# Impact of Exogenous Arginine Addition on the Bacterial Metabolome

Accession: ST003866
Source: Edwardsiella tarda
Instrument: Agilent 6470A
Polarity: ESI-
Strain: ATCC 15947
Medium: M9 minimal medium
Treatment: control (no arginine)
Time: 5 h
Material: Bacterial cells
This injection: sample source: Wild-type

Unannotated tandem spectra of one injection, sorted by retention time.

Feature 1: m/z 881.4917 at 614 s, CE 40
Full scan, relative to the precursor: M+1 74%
78.9579 : 19.6
110.9841 : 11.4
167.0103 : 10.0
185.0215 : 4.1
255.2328 : 100.0
267.2329 : 87.3
268.2355 : 5.3
423.2515 : 47.3
435.2522 : 60.3
881.5001 : 14.4

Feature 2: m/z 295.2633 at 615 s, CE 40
102.9874 : 4.6
114.9875 : 4.2
130.9823 : 19.2
158.9774 : 28.4
218.7437 : 11.5
218.7678 : 4.5
226.9678 : 3.8
230.9859 : 3.8
295.2640 : 100.0

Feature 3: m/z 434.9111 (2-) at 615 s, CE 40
78.9577 : 6.2
110.9839 : 6.0
167.0105 : 8.9
267.2329 : 100.0

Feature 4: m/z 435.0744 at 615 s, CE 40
78.9578 : 8.9
110.9839 : 7.8
167.0105 : 8.3
185.0213 : 2.5
267.2330 : 100.0

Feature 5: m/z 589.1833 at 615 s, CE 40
78.9580 : 5.0
100.9324 : 20.3
112.9843 : 100.0
115.9194 : 77.5
130.9429 : 60.7
180.9718 : 15.5
217.7856 : 12.1
217.8217 : 6.0
248.9599 : 48.6
316.9478 : 21.9

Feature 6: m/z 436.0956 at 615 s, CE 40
78.9578 : 5.5
110.9840 : 5.8
167.0105 : 9.5
185.0211 : 2.3
267.2335 : 100.0
268.2362 : 20.6

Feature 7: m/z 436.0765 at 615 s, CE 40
78.9578 : 15.1
110.9839 : 9.9
167.0104 : 13.0
185.0211 : 3.9
267.2330 : 100.0
268.2362 : 54.3

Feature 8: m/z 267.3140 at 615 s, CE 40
267.1652 : 1.0
267.1799 : 0.6
267.2332 : 100.0
267.3202 : 0.9

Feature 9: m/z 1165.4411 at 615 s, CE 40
110.9845 : 4.2
112.9843 : 7.3
167.0108 : 12.7
218.7486 : 3.9
267.2328 : 100.0
268.2373 : 5.7
435.2493 : 24.6
503.2386 : 28.9
568.4275 : 3.0
893.5076 : 3.5

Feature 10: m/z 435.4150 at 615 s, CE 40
78.9578 : 9.0
110.9840 : 7.3
167.0104 : 10.4
185.0210 : 2.6
267.2330 : 100.0
268.2362 : 7.5

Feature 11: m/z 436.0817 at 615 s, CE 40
78.9578 : 23.4
110.9840 : 15.4
167.0105 : 14.6
185.0213 : 3.4
267.2331 : 100.0
268.2364 : 71.5

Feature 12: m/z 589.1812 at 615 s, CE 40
78.9580 : 5.2
100.9324 : 25.3
112.9843 : 100.0
115.9194 : 80.6
130.9429 : 60.4
180.9725 : 14.5
248.9598 : 45.8
267.2341 : 3.9
316.9469 : 24.1
384.9352 : 5.2

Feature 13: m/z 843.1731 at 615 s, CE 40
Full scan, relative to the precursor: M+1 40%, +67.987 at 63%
78.9579 : 10.9
112.9843 : 80.6
152.9953 : 8.7
167.0107 : 19.9
180.9723 : 13.2
248.9608 : 15.4
267.2328 : 100.0
435.2537 : 17.5
503.2383 : 40.3
695.1991 : 9.4

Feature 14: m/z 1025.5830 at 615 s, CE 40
78.9577 : 63.2
96.9681 : 7.5
152.9947 : 100.0
171.0060 : 3.7
267.2326 : 67.5
267.2653 : 3.6
268.2368 : 4.4
560.2991 : 31.0
694.9149 : 3.0
1025.5815 : 28.0

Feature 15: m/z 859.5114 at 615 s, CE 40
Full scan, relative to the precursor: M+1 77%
78.9576 : 20.8
110.9840 : 12.4
152.9938 : 9.5
167.0103 : 13.2
255.2330 : 100.0
267.2325 : 99.6
423.2506 : 59.2
435.2513 : 73.4
695.4083 : 7.5
695.5917 : 12.4

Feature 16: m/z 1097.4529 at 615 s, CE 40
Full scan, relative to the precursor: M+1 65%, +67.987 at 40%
78.9578 : 13.8
110.9834 : 8.2
112.9844 : 4.4
167.0106 : 14.4
267.2326 : 100.0
267.2656 : 3.4
268.2364 : 6.0
435.2510 : 34.4
503.2397 : 34.0
893.4948 : 7.8

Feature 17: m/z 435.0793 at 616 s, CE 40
78.9578 : 10.0
110.9839 : 7.5
167.0105 : 8.3
185.0208 : 2.3
267.2329 : 100.0

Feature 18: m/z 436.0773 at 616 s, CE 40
78.9578 : 6.3
110.9840 : 6.0
167.0105 : 10.7
185.0211 : 2.7
267.2335 : 100.0
268.2363 : 24.9

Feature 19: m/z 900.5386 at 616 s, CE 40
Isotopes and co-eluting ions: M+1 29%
78.9576 : 11.3
102.9551 : 3.5
267.2327 : 100.0
267.2655 : 5.8
268.2352 : 3.6
287.1170 : 3.3
380.9160 : 4.1
435.2507 : 19.9
464.2774 : 54.2
465.2797 : 4.7

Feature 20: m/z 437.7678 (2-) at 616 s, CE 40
78.9578 : 11.4
110.9839 : 9.9
112.9882 : 3.1
167.0104 : 9.7
168.0137 : 3.9
169.0146 : 5.0
267.2328 : 51.0
268.2363 : 48.0
269.2392 : 100.0
270.2418 : 4.7

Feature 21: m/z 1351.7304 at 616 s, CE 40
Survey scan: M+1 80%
110.9839 : 6.9
167.0105 : 8.1
185.0201 : 2.0
220.0361 : 4.1
267.2326 : 100.0
268.2359 : 3.4
435.2510 : 55.3
893.4933 : 31.7
894.4998 : 2.8

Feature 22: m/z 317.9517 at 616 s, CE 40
112.9841 : 100.0
113.9875 : 57.2
181.9756 : 13.8
218.7717 : 12.5
220.0272 : 42.9

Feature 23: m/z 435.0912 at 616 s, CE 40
78.9577 : 8.2
110.9839 : 6.4
167.0104 : 9.6
185.0208 : 2.5
267.2328 : 100.0

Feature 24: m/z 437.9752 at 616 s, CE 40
78.9578 : 17.9
80.9620 : 3.0
110.9840 : 10.8
167.0105 : 8.9
168.0137 : 4.7
169.0149 : 5.3
267.2327 : 53.3
268.2361 : 51.7
269.2391 : 100.0
270.2418 : 8.1

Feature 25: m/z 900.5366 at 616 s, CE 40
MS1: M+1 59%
78.9579 : 13.6
196.0376 : 5.2
218.7586 : 3.2
267.2327 : 100.0
268.2343 : 3.8
270.7212 : 3.7
435.2554 : 20.8
464.2782 : 64.5
516.3162 : 3.7

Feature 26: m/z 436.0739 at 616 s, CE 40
78.9578 : 33.4
110.9839 : 20.0
167.0104 : 16.6
168.0135 : 2.2
185.0210 : 3.9
267.2328 : 93.9
268.2363 : 100.0

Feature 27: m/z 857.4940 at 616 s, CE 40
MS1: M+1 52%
78.9578 : 38.8
152.9944 : 57.0
167.0111 : 18.6
253.2173 : 79.1
267.2331 : 77.5
336.2723 : 12.0
421.2354 : 100.0
435.2515 : 67.8
463.5438 : 12.5
694.0916 : 15.9

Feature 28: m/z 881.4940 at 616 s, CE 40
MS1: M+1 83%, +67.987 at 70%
78.9579 : 18.1
110.9839 : 9.6
167.0104 : 11.7
255.2325 : 100.0
255.2635 : 4.6
267.2328 : 91.3
423.2507 : 49.0
424.2520 : 6.4
435.2507 : 51.1
881.4954 : 12.2

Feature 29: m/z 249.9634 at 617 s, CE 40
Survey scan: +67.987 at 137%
51.0490 : 13.0
79.9559 : 39.0
83.0484 : 14.1
111.0453 : 11.7
112.9842 : 100.0
113.9878 : 93.1
238.2720 : 14.1

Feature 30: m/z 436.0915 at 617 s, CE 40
78.9578 : 18.3
110.9840 : 13.4
167.0104 : 12.1
185.0211 : 2.6
267.2331 : 100.0
268.2362 : 42.1

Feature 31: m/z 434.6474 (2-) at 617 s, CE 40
78.9577 : 2.7
110.9838 : 4.4
167.0104 : 9.6
185.0211 : 2.2
267.2328 : 100.0

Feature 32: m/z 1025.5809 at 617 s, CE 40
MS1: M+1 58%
78.9577 : 60.9
96.9684 : 7.4
152.9947 : 100.0
171.0052 : 2.2
267.2325 : 62.9
268.2367 : 2.9
560.3004 : 26.0
603.3369 : 2.7
714.3734 : 2.0
1025.5856 : 26.7

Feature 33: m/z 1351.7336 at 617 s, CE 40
110.9839 : 6.0
167.0105 : 8.3
185.0217 : 2.2
267.2326 : 100.0
268.2366 : 4.0
435.2509 : 56.8
436.2545 : 2.6
893.4932 : 32.9
894.5005 : 2.1

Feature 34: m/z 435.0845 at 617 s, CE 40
78.9578 : 11.9
110.9839 : 8.8
167.0103 : 9.6
185.0209 : 2.3
267.2328 : 100.0

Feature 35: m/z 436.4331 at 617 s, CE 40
78.9578 : 12.2
110.9840 : 9.3
167.0105 : 9.4
168.0141 : 2.3
267.2328 : 27.7
268.2364 : 100.0
269.2394 : 3.6

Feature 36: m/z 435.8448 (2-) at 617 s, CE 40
78.9577 : 7.8
110.9839 : 7.5
167.0104 : 9.8
185.0210 : 2.7
267.2329 : 100.0
268.2361 : 14.3

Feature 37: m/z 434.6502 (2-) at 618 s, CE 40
78.9577 : 8.9
110.9840 : 7.5
167.0106 : 9.7
267.2328 : 100.0

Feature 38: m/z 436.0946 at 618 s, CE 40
78.9578 : 17.8
110.9840 : 13.9
167.0104 : 13.7
185.0211 : 2.9
267.2331 : 100.0
268.2363 : 52.9

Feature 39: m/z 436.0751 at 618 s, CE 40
78.9578 : 7.2
110.9840 : 7.1
167.0105 : 11.5
185.0212 : 2.6
267.2335 : 100.0
268.2363 : 27.5

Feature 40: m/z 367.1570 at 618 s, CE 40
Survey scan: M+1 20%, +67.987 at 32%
84.9376 : 1.9
99.9245 : 48.3
100.9321 : 3.3
115.9193 : 22.9
116.9272 : 88.4
221.2079 : 4.6
355.1561 : 1.8
367.1576 : 100.0

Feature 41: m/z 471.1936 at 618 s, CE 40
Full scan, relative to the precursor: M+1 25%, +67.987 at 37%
82.9195 : 5.7
100.9324 : 5.3
112.9844 : 80.4
115.9192 : 8.8
130.9431 : 13.7
152.9940 : 7.0
218.1986 : 31.9
218.2256 : 18.8
267.2327 : 100.0
335.2202 : 72.0

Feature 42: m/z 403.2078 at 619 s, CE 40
78.9577 : 2.6
112.9843 : 12.7
115.9194 : 2.7
130.9428 : 3.4
152.9945 : 13.1
218.9821 : 2.3
219.0174 : 2.7
267.2327 : 100.0
268.2370 : 4.1
335.2203 : 19.9

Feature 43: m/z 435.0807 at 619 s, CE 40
78.9578 : 9.0
110.9840 : 6.2
167.0104 : 8.3
185.0210 : 2.1
218.2152 : 3.0
267.2329 : 100.0
268.2372 : 2.2

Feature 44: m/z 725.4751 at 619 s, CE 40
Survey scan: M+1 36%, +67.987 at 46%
78.9577 : 12.8
110.9839 : 6.9
112.9843 : 14.1
115.9199 : 5.4
167.0104 : 11.0
219.0817 : 8.5
248.9593 : 5.0
267.2327 : 100.0
435.2512 : 75.4
725.4741 : 7.3

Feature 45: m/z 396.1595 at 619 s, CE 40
78.9578 : 6.7
99.9244 : 21.6
110.9842 : 6.5
115.9193 : 10.0
116.9273 : 14.4
227.2010 : 30.9
228.2045 : 100.0
267.2338 : 6.6
370.1821 : 11.7
396.1620 : 5.3

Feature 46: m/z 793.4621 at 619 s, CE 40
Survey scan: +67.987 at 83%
78.9578 : 12.7
110.9841 : 9.0
112.9844 : 22.4
130.9430 : 6.9
167.0100 : 13.4
267.2326 : 100.0
316.9477 : 6.7
435.2509 : 45.7
503.2381 : 16.2
725.4793 : 9.0

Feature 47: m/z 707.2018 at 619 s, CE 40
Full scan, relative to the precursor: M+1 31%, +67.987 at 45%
78.9580 : 8.0
110.9842 : 7.8
112.9844 : 37.7
115.9196 : 4.1
167.0104 : 14.9
180.9722 : 3.8
267.2328 : 100.0
435.2513 : 33.1
503.2390 : 41.1
593.2171 : 4.1

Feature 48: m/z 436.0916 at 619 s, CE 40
78.9578 : 10.0
110.9840 : 9.2
167.0104 : 11.7
185.0211 : 2.7
267.2331 : 100.0
268.2363 : 39.6

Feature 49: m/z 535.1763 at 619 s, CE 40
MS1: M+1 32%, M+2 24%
78.9578 : 70.6
110.9841 : 20.1
178.8833 : 24.3
179.8921 : 28.5
193.9070 : 36.3
194.9148 : 18.9
196.8940 : 30.6
218.0227 : 19.3
267.2324 : 26.7
535.1761 : 100.0

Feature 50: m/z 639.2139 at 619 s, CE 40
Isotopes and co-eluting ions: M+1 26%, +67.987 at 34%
78.9578 : 9.3
110.9838 : 6.0
112.9843 : 16.2
167.0105 : 12.5
217.9262 : 8.3
217.9531 : 3.2
267.2327 : 100.0
335.2191 : 3.7
435.2510 : 57.4
503.2386 : 27.0

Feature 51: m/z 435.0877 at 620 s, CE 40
78.9578 : 7.4
110.9840 : 7.2
167.0105 : 9.1
185.0209 : 2.4
267.2331 : 100.0

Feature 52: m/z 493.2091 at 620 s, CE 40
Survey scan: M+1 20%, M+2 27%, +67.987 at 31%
78.9578 : 25.2
110.9837 : 9.7
167.0104 : 11.9
218.7496 : 14.0
267.2328 : 100.0
268.2362 : 9.5
295.2639 : 33.9
296.2672 : 62.7
435.2512 : 34.4
493.2111 : 35.0

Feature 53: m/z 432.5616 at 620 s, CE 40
78.9579 : 80.3
100.0964 : 32.7
110.9839 : 100.0
137.1741 : 44.3
166.0799 : 34.7
265.2181 : 56.9
377.1098 : 39.5
425.2581 : 46.4

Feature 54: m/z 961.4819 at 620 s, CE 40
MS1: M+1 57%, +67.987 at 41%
78.9578 : 12.1
110.9839 : 8.1
167.0105 : 11.5
185.0208 : 2.4
267.2327 : 100.0
268.2360 : 5.6
435.2513 : 53.9
436.2536 : 3.2
503.2382 : 14.9
893.4927 : 10.9

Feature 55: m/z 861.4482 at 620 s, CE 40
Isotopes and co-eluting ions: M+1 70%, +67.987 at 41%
78.9580 : 10.8
110.9840 : 6.6
112.9844 : 16.2
167.0105 : 11.6
217.9219 : 6.9
217.9486 : 20.8
267.2327 : 100.0
335.2198 : 14.7
435.2516 : 31.0
503.2384 : 19.7

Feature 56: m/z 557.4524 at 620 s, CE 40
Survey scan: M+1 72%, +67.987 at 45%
78.9578 : 56.8
96.9683 : 5.0
152.9948 : 97.8
217.9033 : 4.0
217.9425 : 7.2
253.2163 : 11.4
267.2328 : 100.0
268.2357 : 3.4
421.2355 : 47.0
557.4545 : 42.1

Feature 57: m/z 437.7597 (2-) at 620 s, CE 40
78.9578 : 11.5
80.9621 : 2.6
110.9840 : 7.7
167.0104 : 9.2
168.0137 : 3.6
169.0148 : 4.8
267.2328 : 52.2
268.2363 : 45.6
269.2392 : 100.0
270.2414 : 4.4

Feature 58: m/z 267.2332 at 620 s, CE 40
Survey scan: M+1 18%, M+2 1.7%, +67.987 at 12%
219.0166 : 1.3
267.2332 : 100.0

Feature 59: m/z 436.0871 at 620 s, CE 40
78.9578 : 12.7
110.9839 : 10.6
167.0105 : 13.9
185.0214 : 3.8
267.2331 : 100.0
268.2364 : 73.0

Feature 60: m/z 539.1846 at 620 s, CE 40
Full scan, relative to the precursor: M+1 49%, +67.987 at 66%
78.9579 : 7.8
100.9318 : 6.6
112.9843 : 100.0
130.9429 : 11.2
180.9726 : 10.1
218.1672 : 31.6
218.1944 : 18.8
267.2321 : 51.0
335.2198 : 61.2
403.2061 : 10.1

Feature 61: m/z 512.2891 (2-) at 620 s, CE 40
78.9577 : 10.4
152.9946 : 24.7
218.1620 : 19.0
218.1967 : 6.3
218.7077 : 9.4
218.7280 : 9.0
267.2326 : 100.0
268.2356 : 6.9
512.2902 : 9.5
757.3438 : 10.6

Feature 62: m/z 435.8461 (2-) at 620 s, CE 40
78.9578 : 7.6
110.9840 : 7.8
167.0104 : 9.9
185.0212 : 2.3
267.2330 : 100.0
268.2363 : 13.3

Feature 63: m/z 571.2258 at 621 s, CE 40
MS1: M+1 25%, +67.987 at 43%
78.9578 : 8.4
110.9841 : 6.0
112.9844 : 5.4
167.0105 : 11.0
185.0213 : 2.6
267.2328 : 100.0
268.2361 : 3.1
435.2513 : 55.1
436.2543 : 2.7
503.2383 : 23.8

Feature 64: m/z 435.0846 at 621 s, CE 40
78.9578 : 10.3
110.9840 : 7.7
167.0105 : 9.9
185.0210 : 2.4
267.2330 : 100.0

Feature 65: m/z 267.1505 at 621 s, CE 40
267.1622 : 1.0
267.2333 : 100.0
267.2863 : 0.6
267.3005 : 0.5

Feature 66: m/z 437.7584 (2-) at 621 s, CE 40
78.9577 : 10.9
110.9838 : 8.1
112.9881 : 3.3
167.0104 : 9.3
168.0140 : 3.7
169.0146 : 4.8
267.2328 : 52.4
268.2362 : 47.8
269.2390 : 100.0
270.2425 : 4.6

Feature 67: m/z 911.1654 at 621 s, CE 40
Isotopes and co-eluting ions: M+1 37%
78.9579 : 16.2
110.9841 : 14.2
112.9842 : 81.4
152.9948 : 11.4
167.0100 : 19.5
248.9608 : 17.1
267.2325 : 100.0
435.2551 : 25.1
503.2419 : 35.9
639.2190 : 12.0

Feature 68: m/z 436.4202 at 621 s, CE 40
78.9578 : 11.0
110.9840 : 8.3
167.0105 : 9.3
168.0139 : 2.6
185.0215 : 2.2
267.2329 : 26.0
268.2365 : 100.0
269.2394 : 3.3

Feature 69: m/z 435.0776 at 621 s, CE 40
78.9578 : 8.9
110.9840 : 7.4
167.0105 : 8.9
185.0213 : 2.3
267.2330 : 100.0
268.2359 : 3.1

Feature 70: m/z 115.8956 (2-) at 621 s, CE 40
99.9245 : 100.0
100.9247 : 4.0
115.8994 : 7.3

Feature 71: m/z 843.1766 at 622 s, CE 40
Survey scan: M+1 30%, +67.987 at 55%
78.9577 : 12.6
112.9844 : 85.2
167.0108 : 9.7
248.9590 : 23.5
267.2324 : 100.0
435.2524 : 22.3
503.2369 : 42.2
571.2224 : 8.1
593.2084 : 8.8
695.7463 : 8.2

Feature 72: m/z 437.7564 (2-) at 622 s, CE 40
78.9577 : 11.8
80.9620 : 2.5
110.9839 : 8.9
167.0104 : 10.9
168.0138 : 3.5
169.0146 : 4.4
267.2328 : 55.5
268.2362 : 45.8
269.2392 : 100.0
270.2425 : 4.9

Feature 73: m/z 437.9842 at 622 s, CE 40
78.9578 : 16.3
110.9840 : 11.1
112.9881 : 2.9
167.0104 : 9.0
168.0138 : 4.4
169.0147 : 5.6
267.2328 : 56.4
268.2363 : 51.8
269.2393 : 100.0
270.2426 : 7.4

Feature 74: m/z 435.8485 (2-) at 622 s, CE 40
78.9578 : 7.3
110.9839 : 7.0
167.0104 : 10.2
185.0210 : 2.1
217.9162 : 2.5
267.2329 : 100.0
268.2361 : 11.3

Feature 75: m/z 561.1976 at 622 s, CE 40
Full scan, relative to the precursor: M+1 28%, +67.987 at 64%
78.9581 : 21.9
102.9557 : 11.8
152.9950 : 13.0
217.8845 : 12.0
217.9183 : 51.5
218.7499 : 12.2
267.2325 : 100.0
296.2678 : 12.8
435.2534 : 18.0
493.2062 : 48.6

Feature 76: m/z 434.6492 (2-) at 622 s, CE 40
78.9578 : 10.7
110.9840 : 9.7
167.0104 : 10.2
185.0213 : 2.4
218.7276 : 2.7
267.2328 : 100.0

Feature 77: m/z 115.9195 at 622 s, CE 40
99.9245 : 29.0
100.9248 : 1.7
115.9196 : 100.0

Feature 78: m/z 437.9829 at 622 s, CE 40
78.9578 : 15.5
80.9621 : 3.3
110.9839 : 10.1
167.0103 : 9.1
168.0140 : 3.8
169.0147 : 4.9
267.2327 : 52.7
268.2362 : 49.9
269.2392 : 100.0
270.2415 : 7.3

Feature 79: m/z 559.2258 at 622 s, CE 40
78.9577 : 80.9
110.9841 : 5.8
152.9947 : 100.0
153.9980 : 12.5
167.0099 : 7.5
255.2327 : 78.8
421.2352 : 16.1
422.2395 : 36.7
423.2509 : 36.4
491.2410 : 15.6

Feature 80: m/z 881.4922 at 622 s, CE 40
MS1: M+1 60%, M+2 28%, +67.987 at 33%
78.9577 : 25.1
110.9840 : 18.4
167.0104 : 20.9
185.0219 : 6.2
255.2327 : 96.4
267.2326 : 100.0
423.2513 : 60.6
435.2515 : 68.8
695.0876 : 4.6
881.4926 : 15.9

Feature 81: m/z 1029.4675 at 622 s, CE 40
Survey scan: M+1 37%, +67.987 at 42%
78.9578 : 14.5
110.9837 : 9.2
167.0104 : 11.8
218.7453 : 3.1
267.2327 : 100.0
268.2362 : 3.9
435.2509 : 45.3
435.3167 : 2.8
503.2376 : 24.1
893.5038 : 6.4

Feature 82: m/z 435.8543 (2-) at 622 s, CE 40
78.9578 : 8.4
110.9840 : 6.8
167.0103 : 9.7
185.0215 : 2.5
267.2328 : 100.0
268.2360 : 11.9

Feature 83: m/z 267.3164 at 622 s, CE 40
66.8066 : 100.0

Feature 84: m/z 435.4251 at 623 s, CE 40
78.9578 : 9.7
110.9840 : 7.2
167.0105 : 8.9
185.0208 : 2.4
267.2331 : 100.0
268.2363 : 5.5

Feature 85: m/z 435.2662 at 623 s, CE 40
78.9578 : 9.4
110.9840 : 7.6
167.0104 : 9.0
185.0210 : 2.8
267.2330 : 100.0
268.2359 : 5.1

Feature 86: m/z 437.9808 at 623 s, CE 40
78.9578 : 15.5
80.9620 : 3.3
110.9840 : 9.9
167.0106 : 10.1
168.0136 : 3.5
169.0149 : 4.5
267.2329 : 53.4
268.2363 : 50.0
269.2392 : 100.0
270.2419 : 7.8

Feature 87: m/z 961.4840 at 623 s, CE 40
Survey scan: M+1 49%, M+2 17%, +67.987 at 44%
78.9578 : 12.1
110.9839 : 8.5
167.0107 : 10.6
185.0212 : 3.4
267.2328 : 100.0
268.2364 : 4.3
435.2509 : 52.8
436.2553 : 3.0
503.2390 : 14.6
893.4931 : 10.5

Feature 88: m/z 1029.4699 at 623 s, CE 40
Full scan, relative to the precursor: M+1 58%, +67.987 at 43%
78.9578 : 16.1
110.9842 : 8.2
152.9944 : 2.7
167.0101 : 12.4
224.8350 : 3.0
267.2327 : 100.0
268.2370 : 6.3
435.2510 : 49.9
503.2389 : 28.3
893.4842 : 8.3

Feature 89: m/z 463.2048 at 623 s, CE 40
78.9578 : 9.6
110.9840 : 6.1
167.0105 : 2.5
213.0161 : 2.3
219.1245 : 2.4
227.2010 : 7.3
267.2328 : 100.0
268.2354 : 2.3
295.2633 : 7.1
395.2191 : 3.4

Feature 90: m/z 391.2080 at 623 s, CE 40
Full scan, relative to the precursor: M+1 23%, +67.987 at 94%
54.0117 : 2.7
112.9843 : 62.4
255.2326 : 88.7
256.2365 : 4.2
266.9870 : 3.3
297.2212 : 3.2
306.3030 : 2.9
323.2198 : 100.0
324.2235 : 4.4

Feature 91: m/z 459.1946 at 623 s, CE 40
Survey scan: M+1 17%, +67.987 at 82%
112.9843 : 88.9
179.0535 : 3.1
180.9721 : 5.2
255.2325 : 83.0
256.2348 : 3.7
268.1839 : 3.2
314.1950 : 3.1
323.2196 : 100.0
449.9497 : 3.0

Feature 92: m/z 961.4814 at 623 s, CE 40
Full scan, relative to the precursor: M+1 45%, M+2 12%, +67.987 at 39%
78.9578 : 11.3
110.9841 : 7.8
167.0102 : 9.4
185.0208 : 2.4
267.2328 : 100.0
268.2355 : 4.6
435.2513 : 57.1
436.2553 : 3.8
503.2403 : 14.7
893.4915 : 10.1

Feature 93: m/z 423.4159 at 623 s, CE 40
78.9578 : 8.8
110.9840 : 7.3
167.0105 : 9.0
185.0214 : 2.5
255.2330 : 100.0
256.2362 : 5.4

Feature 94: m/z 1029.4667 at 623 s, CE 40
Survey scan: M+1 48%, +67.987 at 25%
78.9578 : 10.6
110.9840 : 8.0
152.9946 : 2.4
167.0103 : 11.8
185.0216 : 3.7
267.2328 : 100.0
268.2348 : 3.8
435.2511 : 43.3
503.2394 : 24.9
893.4964 : 6.6

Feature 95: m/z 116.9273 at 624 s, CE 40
99.9245 : 18.0
100.9246 : 4.1
116.9276 : 100.0

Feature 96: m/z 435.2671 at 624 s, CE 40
78.9578 : 10.0
110.9839 : 7.3
167.0105 : 9.4
185.0211 : 2.2
267.2330 : 100.0
268.2357 : 2.4

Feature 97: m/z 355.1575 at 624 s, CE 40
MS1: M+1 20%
84.9377 : 1.8
99.9245 : 50.5
100.9324 : 6.8
115.9194 : 23.2
116.9273 : 88.9
117.9272 : 2.2
343.1568 : 2.1
355.1578 : 100.0

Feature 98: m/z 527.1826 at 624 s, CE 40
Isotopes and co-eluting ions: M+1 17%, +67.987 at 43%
78.9578 : 4.3
112.9843 : 100.0
152.9953 : 5.1
180.9725 : 11.1
248.9601 : 7.6
255.2324 : 45.4
267.2336 : 3.5
323.2205 : 61.9
391.2049 : 6.3
435.1057 : 3.4

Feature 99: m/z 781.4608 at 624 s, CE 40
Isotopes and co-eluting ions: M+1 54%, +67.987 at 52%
78.9578 : 8.6
110.9839 : 7.8
167.0105 : 12.2
255.2333 : 5.3
267.2328 : 100.0
268.2358 : 3.4
323.2205 : 5.7
435.2509 : 45.8
503.2395 : 15.6
713.4783 : 8.7

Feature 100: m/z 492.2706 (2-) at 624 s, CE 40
78.9577 : 14.3
152.9949 : 5.8
196.0372 : 7.3
218.0721 : 5.9
227.2010 : 5.4
255.2326 : 9.6
256.2361 : 29.0
267.2327 : 27.2
295.2638 : 100.0
424.2539 : 27.8

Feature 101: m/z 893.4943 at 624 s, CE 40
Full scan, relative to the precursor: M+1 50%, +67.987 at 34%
78.9578 : 12.5
110.9841 : 8.5
167.0105 : 10.2
185.0208 : 2.7
267.2329 : 100.0
268.2368 : 3.2
435.2514 : 63.1
436.2546 : 2.6
893.4948 : 7.5

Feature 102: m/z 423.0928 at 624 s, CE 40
78.9578 : 8.3
110.9840 : 6.6
167.0105 : 8.7
185.0211 : 2.2
255.2329 : 100.0
256.2362 : 2.2

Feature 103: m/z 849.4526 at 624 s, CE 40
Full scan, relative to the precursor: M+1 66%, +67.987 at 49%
78.9579 : 10.3
110.9840 : 6.2
112.9845 : 6.5
167.0105 : 16.0
255.2325 : 19.1
267.2328 : 100.0
323.2194 : 14.0
435.2514 : 46.4
503.2393 : 30.7
713.4772 : 9.2

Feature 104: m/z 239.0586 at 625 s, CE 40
57.9434 : 2.6
74.9895 : 6.2
91.0207 : 6.0
102.9557 : 30.4
149.0089 : 2.9
206.9949 : 2.9
218.7640 : 2.8
218.9866 : 3.1
223.0277 : 100.0
224.0291 : 4.9

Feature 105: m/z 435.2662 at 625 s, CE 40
78.9578 : 9.3
110.9840 : 7.6
167.0105 : 9.7
185.0209 : 2.1
267.2331 : 100.0
268.2364 : 4.7

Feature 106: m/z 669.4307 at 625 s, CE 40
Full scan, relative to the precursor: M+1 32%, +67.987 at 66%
112.9844 : 19.7
115.9191 : 3.3
218.8089 : 9.3
218.8302 : 15.3
218.8503 : 5.4
255.2325 : 100.0
256.2362 : 4.1
323.2201 : 88.3
391.2104 : 4.6
533.4550 : 18.8

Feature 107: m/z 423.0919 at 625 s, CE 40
78.9578 : 10.5
110.9840 : 7.1
167.0104 : 9.4
185.0212 : 2.1
217.7810 : 3.4
255.2329 : 100.0
256.2351 : 2.1

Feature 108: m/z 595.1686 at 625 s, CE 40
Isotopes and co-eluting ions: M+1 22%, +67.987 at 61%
99.9245 : 58.0
100.9245 : 10.7
112.9843 : 100.0
152.9941 : 12.2
248.9604 : 14.1
255.2324 : 55.6
323.2190 : 45.6
338.1573 : 16.6
391.2092 : 15.8
459.1989 : 9.4

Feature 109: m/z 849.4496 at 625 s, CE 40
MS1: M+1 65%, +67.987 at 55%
78.9578 : 13.7
110.9841 : 10.4
112.9843 : 6.2
167.0103 : 15.5
255.2324 : 17.4
267.2327 : 100.0
323.2194 : 14.5
435.2513 : 47.8
503.2398 : 27.1
713.4791 : 7.6

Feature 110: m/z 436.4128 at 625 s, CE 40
78.9578 : 10.7
110.9840 : 8.1
167.0104 : 8.7
168.0140 : 2.2
185.0211 : 2.3
267.2328 : 26.3
268.2364 : 100.0
268.2614 : 2.1
269.2392 : 3.2

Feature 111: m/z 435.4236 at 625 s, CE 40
78.9578 : 9.2
110.9839 : 7.4
167.0104 : 8.2
185.0211 : 2.1
267.2329 : 100.0
268.2363 : 4.9

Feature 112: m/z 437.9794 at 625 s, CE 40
78.9578 : 16.6
80.9621 : 3.5
110.9840 : 10.6
167.0103 : 8.3
168.0138 : 4.5
169.0149 : 5.8
267.2327 : 54.9
268.2362 : 52.6
269.2391 : 100.0
270.2419 : 8.9

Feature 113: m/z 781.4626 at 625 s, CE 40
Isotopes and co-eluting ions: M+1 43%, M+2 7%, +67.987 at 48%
78.9577 : 10.2
110.9838 : 6.4
167.0102 : 9.6
217.7512 : 12.6
255.2329 : 5.1
267.2327 : 100.0
323.2206 : 5.0
435.2511 : 44.6
503.2380 : 14.5
713.4706 : 8.5

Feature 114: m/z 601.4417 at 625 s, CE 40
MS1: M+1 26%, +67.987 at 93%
78.9578 : 3.7
152.9947 : 3.4
217.7727 : 7.2
218.8052 : 4.3
218.8270 : 7.3
218.8468 : 3.0
255.2325 : 100.0
323.2198 : 66.4
323.2631 : 2.9
533.4548 : 20.3

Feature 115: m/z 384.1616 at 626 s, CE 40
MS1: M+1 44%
99.9245 : 30.2
112.9843 : 100.0
115.9195 : 12.6
116.9277 : 17.9
180.9722 : 12.1
248.9600 : 13.8
255.2340 : 9.0
355.1775 : 3.3
358.1815 : 11.5
384.1613 : 6.5

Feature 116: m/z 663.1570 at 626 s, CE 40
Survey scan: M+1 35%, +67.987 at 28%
112.9844 : 100.0
180.9713 : 16.6
224.8461 : 17.3
248.9614 : 38.6
255.2337 : 42.8
323.2200 : 42.0
385.1908 : 27.6
391.2077 : 19.6
459.2004 : 21.4
595.4297 : 17.2

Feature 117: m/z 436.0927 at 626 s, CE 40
78.9578 : 10.2
110.9841 : 7.7
167.0106 : 11.6
185.0214 : 3.2
267.2334 : 100.0
268.2365 : 42.5

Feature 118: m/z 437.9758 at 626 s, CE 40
78.9578 : 15.9
110.9840 : 10.1
112.9881 : 3.4
167.0106 : 8.4
168.0136 : 3.8
169.0149 : 4.4
267.2330 : 52.2
268.2365 : 49.1
269.2394 : 100.0
270.2421 : 8.7
